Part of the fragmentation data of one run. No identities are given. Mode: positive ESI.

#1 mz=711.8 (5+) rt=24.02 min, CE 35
637.9  20
650.8  45
651.1  45
651.3  54
662.7  60
663.2  100
685.3  63
685.7  46
772.3  25
772.6  23
801.3  24
823.9  25
824.4  22
828.3  99
828.8  64
829.4  21
942.7  24
943.4  75
944.0  22
956.3  25
956.9  24
1029.5  28

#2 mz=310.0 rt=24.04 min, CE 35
146.9  4
175.0  5
177.0  7
201.9  13
203.9  27
204.9  4
208.0  7
209.0  10
210.0  5
211.0  4
239.9  4
243.9  35
245.0  21
245.9  66
246.9  16
266.9  8
267.9  63
268.8  7
280.0  5
280.9  9
281.9  100
282.9  15

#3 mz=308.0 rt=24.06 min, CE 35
146.9  2
174.8  11
180.0  4
201.9  37
202.9  4
208.0  8
209.0  14
210.1  3
215.6  3
215.9  5
222.9  3
237.9  4
239.7  2
243.1  3
243.9  100
245.0  26
265.9  69
266.8  9
279.9  97
280.9  10

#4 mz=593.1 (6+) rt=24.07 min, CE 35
217.0  5
244.9  6
245.1  6
364.6  4
483.9  5
484.1  5
566.1  28
566.6  14
567.2  5
580.3  4
584.0  4
659.4  16
659.7  14
659.9  14
662.9  100
663.4  58
663.9  16
707.6  75
708.2  37
708.9  5
772.0  5
772.3  4

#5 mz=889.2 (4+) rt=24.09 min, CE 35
824.1  18
828.1  53
828.6  100
829.5  16
856.2  43
856.6  35
856.9  21
867.9  16
991.2  21
991.5  18
991.9  12
1028.8  26
1029.5  41
1030.0  15
1073.0  19
1073.4  16
1074.0  16
1104.8  15
1137.0  14
1137.4  19
1137.7  16
1138.0  13

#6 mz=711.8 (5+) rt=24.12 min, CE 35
637.6  19
637.8  16
638.3  16
650.9  16
651.1  50
659.6  17
663.1  100
684.9  41
685.3  57
685.7  26
828.3  78
828.7  52
829.0  42
868.8  16
943.0  53
943.4  56
943.8  36
944.1  15
955.8  21
956.5  24
956.9  18
1029.8  33

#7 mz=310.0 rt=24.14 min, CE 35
174.9  6
176.8  8
201.8  10
203.0  6
203.9  27
207.9  5
209.0  9
210.0  5
211.0  5
224.9  4
239.8  6
243.9  30
245.0  19
246.0  71
247.0  14
266.9  8
267.9  64
268.9  9
280.9  14
281.9  100
282.9  17
283.8  4

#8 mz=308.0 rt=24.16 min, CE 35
146.9  2
174.9  15
179.9  4
201.8  35
202.9  4
207.9  8
209.0  12
210.0  2
215.9  2
222.7  3
237.9  7
243.9  87
244.9  27
246.1  6
261.2  2
265.8  64
266.9  5
267.9  2
279.9  100
281.0  14
281.9  3
282.1  3

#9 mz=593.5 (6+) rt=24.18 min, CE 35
217.1  5
245.0  9
342.1  5
356.1  7
566.2  41
566.6  18
571.3  5
581.4  6
582.1  6
584.1  7
650.9  12
651.2  5
655.8  6
659.6  31
662.8  100
663.1  100
663.4  86
707.4  81
707.9  74
708.8  5
772.0  6
772.8  7

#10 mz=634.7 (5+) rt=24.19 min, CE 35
586.1  20
604.9  27
605.2  36
608.0  50
608.5  86
612.0  18
727.7  22
727.9  23
728.2  28
732.0  54
732.3  100
732.6  77
732.8  59
733.1  38
771.3  23
771.8  21
772.3  16
772.9  15
915.4  18
923.7  18
923.9  29
924.4  50

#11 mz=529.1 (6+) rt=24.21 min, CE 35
432.2  39
450.2  38
457.3  35
498.7  42
499.1  31
507.2  40
514.5  54
515.1  38
516.5  48
543.6  32
544.5  54
586.0  63
586.3  41
586.5  41
591.9  48
592.2  36
592.4  34
594.9  37
673.2  100
673.8  65
674.2  38
771.5  49

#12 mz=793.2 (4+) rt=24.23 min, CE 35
598.3  31
598.7  33
719.7  30
725.3  42
726.0  43
727.9  50
728.2  30
732.2  46
732.4  42
756.2  30
760.3  66
760.7  46
764.5  100
764.9  98
765.1  75
888.9  36
924.0  74
924.4  58
924.9  53
988.0  45
988.4  34
988.5  32

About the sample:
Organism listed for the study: Lotus japonicus
Mass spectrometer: LTQ-FT (Thermo Fisher Scientific)
Sample: ecotype: B-129; organism: Lotus japonicus; tissue: leaf
Title: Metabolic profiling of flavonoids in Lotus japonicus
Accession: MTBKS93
